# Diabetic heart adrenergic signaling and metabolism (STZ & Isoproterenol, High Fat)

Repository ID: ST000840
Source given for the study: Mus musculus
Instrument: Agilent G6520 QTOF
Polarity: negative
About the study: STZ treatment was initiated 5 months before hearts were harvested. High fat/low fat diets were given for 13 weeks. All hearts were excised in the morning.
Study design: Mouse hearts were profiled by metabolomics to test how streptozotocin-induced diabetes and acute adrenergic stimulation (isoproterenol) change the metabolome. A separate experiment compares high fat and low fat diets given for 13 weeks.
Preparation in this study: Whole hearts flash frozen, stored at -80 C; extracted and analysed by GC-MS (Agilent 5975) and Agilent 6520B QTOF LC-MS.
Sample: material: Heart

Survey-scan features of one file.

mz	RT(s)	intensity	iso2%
177.040	1524	6.2e2	-
275.107	1525	7.0e2	-
188.941	1525	5.8e2	-
233.049	1527	1.0e3	-
290.907	1527	8.6e2	-
332.915	1527	7.4e2	-
134.895	1529	7.4e2	-
293.892	1531	1.4e3	-
313.907	1531	1.0e3	-
439.877	1531	8.3e2	-
1040.035	1532	9.3e2	-
216.918	1532	7.2e2	-
1010.005	1533	8.2e2	-
441.874	1533	6.9e2	-
382.552	1534	9.8e2	-
197.957	1534	7.5e2	-
315.896	1534	6.8e2	-
365.892	1534	5.8e2	-
137.937	1536	9.5e2	-
276.935	1536	9.2e2	-
283.264	1536	9.1e2	-
316.884	1536	8.6e2	-
177.034	1536	6.5e2	-
332.913	1537	7.3e2	-
290.895	1537	6.3e2	-
253.019	1538	6.8e2	-
578.812	1539	8.3e2	-
449.292	1539	6.4e2	-
191.021	1540	1.3e3	-
176.915	1540	8.5e2	-
828.995	1540	6.9e2	-
208.069	1540	6.3e2	-
247.049	1541	6.9e2	-
967.005	1541	6.6e2	-
533.811	1541	6.4e2	-
457.829	1541	5.9e2	-
382.539	1542	1.2e3	-
230.918	1542	9.9e2	-
195.909	1542	6.0e2	-
788.054	1543	1.2e3	-
